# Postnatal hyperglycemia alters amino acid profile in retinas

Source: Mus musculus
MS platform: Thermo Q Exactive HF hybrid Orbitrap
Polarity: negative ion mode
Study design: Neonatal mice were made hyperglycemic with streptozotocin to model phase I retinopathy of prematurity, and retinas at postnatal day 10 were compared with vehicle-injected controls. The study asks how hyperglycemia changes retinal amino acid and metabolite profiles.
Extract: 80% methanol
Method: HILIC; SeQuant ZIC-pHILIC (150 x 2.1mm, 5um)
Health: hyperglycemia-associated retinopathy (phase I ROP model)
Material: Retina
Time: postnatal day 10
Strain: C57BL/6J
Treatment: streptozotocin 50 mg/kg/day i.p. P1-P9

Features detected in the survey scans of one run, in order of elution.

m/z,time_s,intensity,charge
408.855,1443,2.2e4,-
576.802,1443,1.8e4,-
91.039,1445,2.4e4,-
609.788,1445,2.1e4,-
373.885,1445,1.7e4,-
503.824,1446,3.0e4,-
470.837,1446,2.7e4,-
385.866,1446,1.7e4,-
556.806,1447,2.7e4,-
682.767,1447,1.7e4,-
418.857,1447,1.7e4,-
145.006,1453,2.3e4,-
94.997,1453,2.0e4,-
162.997,1453,1.7e4,-
101.023,1455,2.3e4,-
91.006,1456,1.9e4,-
101.059,1456,1.9e4,-
101.980,1458,5.3e4,-
118.917,1458,2.3e4,-
560.316,1458,1.6e4,-
145.978,1465,1.1e5,-
101.002,1465,1.1e5,-
134.984,1465,2.7e4,-
80.023,1465,2.3e4,-
789.738,1465,1.9e4,-
125.004,1465,1.6e4,-
665.779,1466,9.1e4,-
685.775,1466,9.0e4,-
771.743,1466,6.9e4,-
122.941,1466,6.6e4,-
144.942,1466,5.9e4,-
93.018,1466,5.1e4,-
789.405,1466,4.8e4,-
732.092,1466,4.7e4,-
473.859,1466,4.7e4,-
526.828,1466,4.3e4,-
184.921,1466,3.9e4,-
185.011,1466,3.1e4,-
91.005,1466,2.4e4,-
983.672,1466,2.0e4,-
707.770,1466,1.9e4,-
135.030,1466,1.8e4,-
825.060,1466,1.7e4,-
82.973,1466,1.7e4,-
718.762,1468,1.3e5,-
632.793,1468,7.0e4,-
590.815,1468,4.0e4,-
897.703,1468,3.9e4,-
719.262,1468,2.5e4,-
101.023,1468,2.5e4,-
652.789,1468,2.1e4,-
495.841,1468,1.9e4,-
292.908,1468,1.7e4,-
167.960,1469,1.4e5,-
188.891,1469,8.0e4,-
196.935,1469,3.7e4,-
546.851,1469,3.5e4,-
150.961,1469,3.0e4,-
190.954,1469,3.0e4,-
222.852,1469,2.9e4,-
79.998,1469,2.6e4,-
334.785,1469,2.3e4,-
613.298,1469,2.2e4,-
208.953,1469,2.1e4,-
557.841,1469,1.9e4,-
379.889,1469,1.8e4,-
162.922,1470,1.4e5,-
228.995,1470,9.0e4,-
188.986,1470,8.0e4,-
228.870,1470,7.8e4,-
122.942,1470,7.3e4,-
186.971,1470,7.2e4,-
336.900,1470,6.2e4,-
166.918,1470,5.8e4,-
144.943,1470,5.2e4,-
92.024,1470,4.0e4,-
441.864,1470,4.0e4,-
184.922,1470,3.9e4,-
441.889,1470,3.0e4,-
294.813,1470,2.8e4,-
507.835,1470,2.7e4,-
294.997,1470,2.4e4,-
258.909,1470,2.3e4,-
628.508,1470,2.2e4,-
866.717,1470,2.1e4,-
183.983,1470,1.8e4,-
226.265,1470,1.8e4,-
353.537,1470,1.7e4,-
115.441,1470,1.6e4,-
134.972,1471,3.9e4,-
295.405,1471,3.5e4,-
266.929,1471,3.2e4,-
185.975,1471,2.8e4,-
160.964,1471,2.5e4,-
802.743,1471,2.4e4,-
666.281,1471,2.1e4,-
325.903,1473,7.3e4,-
93.018,1473,5.3e4,-
791.739,1473,4.9e4,-
524.869,1473,4.6e4,-
515.850,1473,3.9e4,-
84.989,1473,3.8e4,-
568.833,1473,3.8e4,-
860.048,1473,3.3e4,-
91.039,1473,3.1e4,-
222.856,1473,3.0e4,-
82.973,1473,2.7e4,-
264.908,1473,2.2e4,-
621.815,1473,2.1e4,-
279.340,1473,1.7e4,-
442.890,1473,1.7e4,-
103.027,1473,1.7e4,-
873.714,1473,1.6e4,-
186.996,1473,1.6e4,-
694.806,1473,1.6e4,-
314.900,1474,1.4e5,-
462.868,1474,1.0e5,-
168.961,1474,8.6e4,-
348.387,1474,7.2e4,2
328.879,1474,5.9e4,-
802.736,1474,4.6e4,-
420.877,1474,4.1e4,-
838.058,1474,3.5e4,-
526.841,1474,3.4e4,-
158.933,1474,3.3e4,-
418.904,1474,3.2e4,-
143.990,1474,2.9e4,-
409.886,1474,2.8e4,-
451.877,1474,2.8e4,-
944.021,1474,2.7e4,-
579.824,1474,2.1e4,-
493.868,1474,2.0e4,-
601.806,1474,2.0e4,-
508.836,1474,1.9e4,-
674.796,1474,1.9e4,-
162.996,1475,1.2e5,-
389.877,1475,1.1e5,-
262.907,1475,8.8e4,-
930.691,1475,8.7e4,-
146.979,1475,8.3e4,-
559.814,1475,8.0e4,-
122.990,1475,6.3e4,-
368.383,1475,6.0e4,2
401.369,1475,5.9e4,-
431.868,1475,5.8e4,-
200.956,1475,5.3e4,-
683.440,1475,4.5e4,-
767.414,1475,4.4e4,-
480.853,1475,4.1e4,-
908.707,1475,3.7e4,-
224.915,1475,3.0e4,-
274.925,1475,3.0e4,-
256.926,1475,2.6e4,-
825.729,1475,2.4e4,1
332.901,1475,1.9e4,-
246.942,1475,1.8e4,-
442.864,1475,1.8e4,-
122.992,1475,1.8e4,-
251.943,1475,1.8e4,-
767.749,1475,1.7e4,-
228.993,1477,6.6e4,-
93.018,1477,5.8e4,-
579.811,1477,5.7e4,-
124.971,1477,5.2e4,-
719.095,1477,2.7e4,-
760.753,1477,2.3e4,-
672.825,1477,1.8e4,-
123.016,1477,1.7e4,-
242.944,1477,1.6e4,-
724.773,1477,1.6e4,-
122.991,1478,7.1e4,-
166.996,1478,6.6e4,-
754.083,1478,4.6e4,-
654.788,1478,4.1e4,-
696.771,1478,3.9e4,-
158.943,1478,3.8e4,-
504.859,1478,2.2e4,-
79.998,1478,2.1e4,-
739.259,1478,1.9e4,-
178.974,1478,1.9e4,-
683.774,1478,1.8e4,-
686.277,1478,1.8e4,-
772.246,1478,1.8e4,2
950.685,1478,1.7e4,-
334.787,1478,1.6e4,-
663.806,1478,1.6e4,-
738.757,1479,6.7e4,-
145.006,1479,6.0e4,-
844.721,1479,3.9e4,-
185.012,1479,3.9e4,-
877.709,1479,3.1e4,-
895.369,1479,3.0e4,-
80.023,1479,2.8e4,-
224.906,1479,2.0e4,-
194.868,1479,1.6e4,-
390.379,1479,1.6e4,-
162.996,1480,1.3e5,-
873.380,1480,2.6e4,-
537.832,1480,1.6e4,-
453.850,1482,6.4e4,-
185.013,1482,2.9e4,-
188.893,1483,3.8e4,-
106.040,1483,3.3e4,-
91.005,1487,2.4e4,-
640.780,1487,1.8e4,-
673.766,1489,2.5e4,-
726.749,1489,1.8e4,-
746.743,1489,1.6e4,-
693.761,1489,1.6e4,-
408.855,1491,8.7e4,-
461.837,1491,2.6e4,-
91.039,1491,2.5e4,-
91.036,1491,2.5e4,-
567.801,1491,2.3e4,-
840.700,1491,2.2e4,-
620.784,1491,2.2e4,-
162.922,1491,1.9e4,-
734.735,1491,1.9e4,-
144.943,1491,1.7e4,-
355.872,1492,9.6e4,-
375.869,1492,6.9e4,-
628.771,1492,3.8e4,-
562.799,1492,2.4e4,-
342.883,1492,1.8e4,-
416.842,1493,1.5e5,-
350.870,1493,1.0e5,-
93.018,1493,5.5e4,-
288.895,1493,5.0e4,-
522.806,1493,4.0e4,-
456.834,1493,3.6e4,-
500.824,1493,3.2e4,-
383.856,1493,2.3e4,-
372.878,1493,2.3e4,-
284.898,1493,1.6e4,-
310.877,1495,1.4e5,1
363.860,1495,4.5e4,1
644.745,1495,2.1e4,-
424.829,1496,3.7e4,-
266.913,1496,3.0e4,-
538.780,1496,2.7e4,-
472.808,1496,2.1e4,-
516.798,1496,2.0e4,-
432.815,1498,7.7e4,-
366.844,1498,6.1e4,-
101.003,1498,4.2e4,-
371.846,1498,2.8e4,-
554.754,1498,1.8e4,-
326.851,1499,8.6e4,-
448.790,1499,5.1e4,-
140.938,1499,3.8e4,-
388.852,1499,2.2e4,-
91.005,1499,2.1e4,-
532.773,1499,2.0e4,-
260.879,1501,1.5e5,-
156.951,1501,5.3e4,-
382.818,1501,3.8e4,-
488.808,1501,1.6e4,-
342.825,1502,7.1e4,-
244.931,1502,5.0e4,-
184.928,1502,4.8e4,-
304.869,1502,4.7e4,-
404.825,1502,3.5e4,-
464.764,1502,3.0e4,-
238.888,1502,2.8e4,-
398.792,1502,2.6e4,-
262.878,1502,2.0e4,-
442.781,1502,1.6e4,-
94.996,1504,2.2e4,-
480.737,1504,2.1e4,-
116.981,1505,6.3e4,-
160.910,1506,4.6e4,-
183.934,1508,1.6e4,-
116.981,1509,1.1e5,-
160.985,1509,7.0e4,-
96.976,1509,5.3e4,-
140.004,1509,4.7e4,-
91.036,1509,2.4e4,-
94.996,1509,2.3e4,-
194.907,1511,6.2e4,-
161.956,1512,4.3e4,-
196.866,1513,1.9e4,-
322.841,1515,4.5e4,-
256.860,1516,1.7e4,-
96.002,1517,3.2e4,-
140.004,1519,8.5e4,-
160.912,1519,7.8e4,-
236.927,1519,7.0e4,-
198.956,1519,5.5e4,-
183.964,1519,5.1e4,-
96.001,1519,4.2e4,-
72.980,1519,2.1e4,-
154.949,1519,2.1e4,-
522.754,1519,1.9e4,-
517.752,1519,1.9e4,-
182.909,1519,1.8e4,-
499.777,1519,1.8e4,-
384.842,1519,1.6e4,-
420.800,1521,1.1e5,-
282.887,1521,1.0e5,-
74.967,1521,9.2e4,-
362.860,1521,8.1e4,-
414.765,1521,5.0e4,-
440.769,1521,4.4e4,-
698.687,1521,4.1e4,-
496.711,1521,3.8e4,-
117.954,1521,3.4e4,-
212.879,1521,3.4e4,-
134.969,1521,2.7e4,-
300.865,1521,2.6e4,-
244.893,1521,2.1e4,-
575.685,1521,2.0e4,-
596.668,1521,1.7e4,-
598.731,1522,9.4e4,-
139.945,1522,8.6e4,-
116.980,1522,8.3e4,-
172.925,1522,8.2e4,-
198.854,1522,6.0e4,-
95.968,1522,4.3e4,-
520.756,1522,3.4e4,-
460.818,1522,3.0e4,-
302.857,1522,2.8e4,-
576.684,1522,2.8e4,-
524.708,1522,2.3e4,-
154.880,1522,2.2e4,-
478.725,1522,1.7e4,-
197.920,1522,1.7e4,-
498.710,1522,1.7e4,-
222.891,1522,1.6e4,-
556.707,1522,1.6e4,-
174.923,1522,1.6e4,-
358.799,1523,1.4e5,-
242.894,1523,1.1e5,-
512.685,1523,1.1e5,-
278.851,1523,6.6e4,-
256.869,1523,6.1e4,-
378.769,1523,3.5e4,-
222.855,1523,3.1e4,-
402.814,1523,2.6e4,-
798.643,1523,2.1e4,-
196.925,1523,2.1e4,-
276.895,1523,2.0e4,-
98.947,1523,1.9e4,-
487.751,1523,1.9e4,-
134.924,1523,1.9e4,-
620.712,1523,1.8e4,-
540.726,1523,1.7e4,-
482.800,1523,1.7e4,-
240.857,1525,1.4e5,-
254.862,1525,1.1e5,-
636.687,1525,9.2e4,-
500.772,1525,7.6e4,1
340.813,1525,6.7e4,-
514.683,1525,6.6e4,-
159.964,1525,6.6e4,-
93.018,1525,6.3e4,-
574.686,1525,6.2e4,-
382.844,1525,6.0e4,-
138.990,1525,5.7e4,-
674.643,1525,5.5e4,-
638.685,1525,4.8e4,-
202.901,1525,4.6e4,-
612.642,1525,4.4e4,-
296.823,1525,3.9e4,-
422.798,1525,3.4e4,-
458.756,1525,3.3e4,-
736.643,1525,3.0e4,1
194.948,1525,3.0e4,-
232.905,1525,2.8e4,-
712.599,1525,2.8e4,1
123.979,1525,2.6e4,-
142.976,1525,2.4e4,-
486.752,1525,2.1e4,-
525.706,1525,1.9e4,-
586.708,1525,1.7e4,-
160.911,1526,1.2e5,-
179.929,1526,1.1e5,-
74.967,1526,9.7e4,-
115.974,1526,7.1e4,-
92.024,1526,4.4e4,-
360.797,1526,4.0e4,-
600.729,1526,4.0e4,-
100.963,1526,3.5e4,-
700.685,1526,2.5e4,-
240.863,1526,2.4e4,-
605.687,1526,2.0e4,-
284.885,1526,1.8e4,-
238.791,1526,1.8e4,-
202.917,1526,1.6e4,-
272.837,1527,1.9e4,-
210.881,1528,1.3e5,-
118.963,1528,1.2e5,-
139.944,1528,8.5e4,-
95.967,1528,4.2e4,-
614.640,1528,2.9e4,-
91.039,1528,2.8e4,-
190.882,1528,2.7e4,-
144.953,1528,2.5e4,-
201.906,1528,2.5e4,-
339.819,1528,2.5e4,-
154.879,1528,2.3e4,-
